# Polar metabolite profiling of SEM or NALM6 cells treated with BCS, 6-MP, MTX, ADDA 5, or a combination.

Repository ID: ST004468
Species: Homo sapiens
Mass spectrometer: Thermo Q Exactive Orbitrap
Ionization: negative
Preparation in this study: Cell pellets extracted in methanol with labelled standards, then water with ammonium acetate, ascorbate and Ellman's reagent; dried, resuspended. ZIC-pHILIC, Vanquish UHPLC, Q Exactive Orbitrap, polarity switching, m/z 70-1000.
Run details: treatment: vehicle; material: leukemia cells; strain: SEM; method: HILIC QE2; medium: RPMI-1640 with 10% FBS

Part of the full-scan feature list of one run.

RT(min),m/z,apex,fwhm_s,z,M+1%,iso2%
4.75,292.965,3.5e6,4,-,-,-
4.75,245.972,3.5e6,3,-,-,-
4.75,258.004,3.0e6,9,-,-,-
4.75,625.950,2.8e6,3,-,-,-
4.75,641.945,2.7e6,3,-,-,-
4.75,492.932,2.7e6,7,-,-,-
4.75,394.763,2.6e6,5,-,-,-
4.75,398.956,2.4e6,3,1,19,-
4.75,410.960,1.1e6,3,-,-,-
4.75,294.960,5.9e5,3,-,-,-
4.75,257.868,3.2e6,4,-,-,-
4.75,164.990,2.5e6,33,-,-,-
4.75,277.995,1.5e6,4,-,-,-
4.75,139.031,1.2e6,7,-,-,-
4.75,321.985,8.3e5,4,-,-,-
4.75,378.969,5.0e5,3,-,-,-
4.75,227.011,3.7e5,3,-,-,-
4.75,302.966,3.6e5,6,-,-,-
4.75,258.421,3.6e5,6,-,-,-
4.78,306.971,2.5e6,10,-,-,-
4.78,260.969,2.2e6,6,-,-,-
4.78,241.974,2.0e6,7,-,-,-
4.78,235.978,1.9e6,6,-,-,-
4.78,229.998,1.1e6,6,-,-,-
4.78,286.971,1.1e6,6,-,-,-
4.80,395.995,9.6e5,6,-,-,-
4.82,258.087,2.4e6,6,-,-,-
4.82,257.938,1.3e6,8,-,-,-
4.82,450.008,1.1e6,9,-,-,-
4.82,406.018,1.1e6,6,-,-,-
4.82,258.020,9.7e5,10,-,-,-
4.82,389.002,8.3e5,4,-,-,-
4.82,319.969,4.6e5,6,-,-,-
4.85,275.972,3.7e6,10,-,-,-
4.85,338.958,2.2e6,9,-,-,-
4.85,259.963,1.4e6,3,-,-,-
4.85,306.843,1.4e6,5,-,-,-
4.85,242.005,9.6e5,13,-,-,-
4.85,260.093,6.9e5,7,-,-,-
4.87,229.959,3.2e6,4,-,-,-
4.92,338.958,2.2e6,6,-,-,-
4.92,310.977,1.8e6,9,-,-,-
4.94,274.000,2.1e6,10,-,-,-
4.95,174.003,3.6e6,12,-,-,-
4.95,257.959,3.5e6,10,-,-,-
4.95,245.972,3.3e6,5,-,-,-
4.95,201.022,3.2e6,13,-,-,-
4.95,148.995,2.8e6,12,-,-,-
4.95,225.997,2.6e6,13,-,-,-
4.95,126.969,2.5e6,10,-,-,-
4.95,261.974,2.3e6,6,-,-,-
4.95,189.980,2.2e6,10,-,-,-
4.95,257.955,1.9e6,3,-,-,-
4.95,258.011,1.8e6,4,-,-,-
4.95,153.990,1.4e6,12,-,-,-
4.97,202.988,3.8e6,10,-,-,-
4.97,641.945,2.6e6,9,-,-,-
4.97,229.998,1.5e6,5,-,-,-
4.97,246.969,1.3e6,10,-,-,-
4.97,156.997,1.2e6,6,-,-,-
4.97,241.974,1.1e6,8,-,-,-
4.97,138.944,1.1e6,10,-,-,-
4.97,259.097,9.3e5,6,-,-,-
4.99,261.217,3.4e6,9,-,-,-
4.99,243.990,2.7e6,7,-,-,-
4.99,395.179,3.1e6,6,-,-,-
4.99,228.997,2.6e6,8,-,-,-
4.99,492.932,2.6e6,6,-,-,-
4.99,184.023,2.4e6,23,-,-,-
4.99,200.984,2.4e6,10,-,-,-
4.99,230.996,1.3e6,9,-,-,-
4.99,178.988,1.2e6,6,-,-,-
4.99,175.977,9.7e5,6,-,-,-
5.02,188.985,3.8e6,10,-,-,-
5.02,258.004,3.7e6,9,-,-,-
5.02,177.980,3.5e6,12,-,-,-
5.02,121.001,2.9e6,13,-,-,-
5.02,139.987,2.6e6,12,-,-,-
5.02,176.985,2.1e6,10,-,-,-
5.02,395.007,1.9e6,6,-,-,-
5.02,242.005,1.3e6,8,-,-,-
5.04,185.970,3.7e6,30,-,-,-
5.04,123.996,3.6e6,20,-,-,-
5.04,277.944,3.4e6,10,-,-,-
5.04,182.010,2.8e6,10,-,-,-
5.04,164.990,2.5e6,16,-,-,-
5.04,258.008,2.4e6,5,-,-,-
5.04,168.047,2.3e6,12,-,-,-
5.04,207.983,2.1e6,10,-,-,-
5.04,178.993,1.7e6,6,-,-,-
5.04,227.011,1.4e6,4,-,-,-
5.04,208.974,1.3e6,6,-,-,-
5.04,129.021,1.2e6,6,-,-,-
5.04,146.008,1.1e6,6,-,-,-
5.04,260.094,1.0e6,4,-,-,-
5.07,174.985,4.0e6,7,-,-,-
5.07,364.992,2.2e6,6,-,-,-
5.07,151.995,2.0e6,6,-,-,-
5.07,82.996,1.7e6,6,-,-,-
5.07,201.007,9.6e5,6,-,-,-
5.09,275.013,1.2e6,12,-,-,-
5.14,398.956,3.7e6,15,-,-,-
5.14,164.019,2.3e6,13,-,-,-
5.14,258.007,1.9e6,4,-,-,-
5.14,228.008,1.4e6,4,-,-,-
5.14,258.015,1.1e6,6,-,-,-
5.14,289.982,9.6e5,6,-,-,-
5.14,230.975,9.1e5,6,-,-,-
5.16,275.972,3.8e6,3,-,-,-
5.16,277.975,3.5e6,3,-,-,-
5.16,234.970,2.3e6,4,-,-,-
5.16,235.978,2.2e6,3,-,-,-
5.16,286.972,7.2e5,4,-,-,-
5.16,261.974,3.8e6,4,-,-,-
5.16,214.996,3.6e6,10,-,-,-
5.16,262.982,2.5e6,15,-,-,-
5.16,198.015,2.2e6,9,-,-,-
5.16,154.997,2.2e6,15,-,-,-
5.16,229.999,1.8e6,6,-,-,-
5.16,273.969,1.3e6,6,-,-,-
5.19,152.986,2.4e6,7,-,-,-
5.21,229.016,1.2e6,6,-,-,-
5.21,475.002,1.2e6,6,-,-,-
5.21,309.993,9.7e5,11,-,-,-
5.21,263.971,4.6e5,3,-,-,-
5.23,394.751,2.8e6,10,-,-,-
5.23,428.933,9.9e5,5,-,-,-
5.24,198.003,3.2e6,12,-,-,-
5.24,492.932,3.1e6,5,-,-,-
5.24,364.991,2.9e6,5,-,-,-
5.24,274.000,2.4e6,4,-,-,-
5.24,138.993,1.8e6,6,-,-,-
5.24,153.992,1.8e6,6,-,-,-
5.24,259.966,1.0e6,4,-,-,-
5.26,275.972,4.0e6,9,-,-,-
5.26,261.216,3.9e6,6,-,-,-
5.26,226.009,3.7e6,8,-,-,-
5.26,305.970,3.4e6,10,-,-,-
5.26,394.764,3.1e6,8,-,-,-
5.26,310.977,1.8e6,16,-,-,-
5.26,201.022,2.7e6,6,-,-,-
5.26,243.990,2.4e6,7,-,-,-
5.26,76.748,1.7e6,22,-,-,-
5.26,154.048,1.6e6,12,-,-,-
5.26,244.007,9.8e5,9,-,-,-
5.26,292.965,8.9e5,6,-,-,-
5.29,229.975,1.3e6,3,-,-,-
5.29,256.008,7.8e5,9,-,-,-
5.29,310.986,6.6e5,4,-,-,-
5.29,286.971,6.1e5,4,-,-,-
5.31,153.993,3.9e6,4,-,-,-
5.33,94.996,3.2e6,6,-,-,-
5.36,229.959,3.0e6,6,-,-,-
5.36,123.996,2.7e6,13,-,-,-
5.36,124.988,2.0e6,10,-,-,-
5.36,182.010,1.7e6,13,-,-,-
5.36,184.962,1.5e6,4,-,-,-
5.36,257.951,1.1e6,3,-,-,-
5.36,258.015,9.3e5,9,-,-,-
5.36,258.871,7.9e5,7,-,-,-
5.36,272.002,5.0e5,4,-,-,-
5.38,232.993,3.8e6,4,-,-,-
5.38,226.009,3.5e6,4,-,-,-
5.38,258.004,3.4e6,2,-,-,-
5.38,257.955,2.7e6,4,-,-,-
5.38,260.968,2.6e6,4,-,-,-
5.38,258.011,2.4e6,22,-,-,-
5.38,277.996,1.6e6,6,-,-,-
5.38,321.984,1.5e6,9,-,-,-
5.38,258.028,1.3e6,6,-,-,-
5.38,246.969,9.1e5,4,-,-,-
5.38,395.053,8.6e5,6,-,-,-
5.38,230.079,7.4e5,7,-,-,-
5.38,259.870,5.8e5,4,-,-,-
5.38,289.982,5.5e5,3,-,-,-
5.38,262.995,5.2e5,6,-,-,-
5.38,263.971,4.5e5,7,-,-,-
5.40,322.980,2.5e5,6,-,-,-
5.43,94.996,3.5e6,6,-,-,-
5.43,395.993,9.1e5,9,-,-,-
5.43,257.943,7.8e5,6,-,-,-
5.43,242.005,6.5e5,7,-,-,-
5.43,229.893,4.8e5,7,-,-,-
5.43,262.997,4.0e5,6,-,-,-
5.43,258.420,3.5e5,6,-,-,-
5.47,475.002,1.3e6,12,-,-,-
5.48,426.937,3.1e6,3,-,-,-
5.48,395.995,2.6e6,4,-,-,-
5.48,307.127,2.3e6,6,-,-,-
5.48,410.960,2.1e6,3,-,-,-
5.48,310.985,1.1e6,6,-,-,-
5.48,230.003,8.2e5,6,-,-,-
5.50,214.988,3.7e6,12,-,-,-
5.50,134.008,3.6e6,4,-,-,-
5.50,188.985,3.6e6,4,-,-,-
5.50,232.986,3.3e6,4,-,-,-
5.50,198.003,2.7e6,10,-,-,-
5.50,121.000,2.5e6,4,-,-,-
5.50,174.003,2.4e6,4,-,-,-
5.50,184.023,2.4e6,4,-,-,-
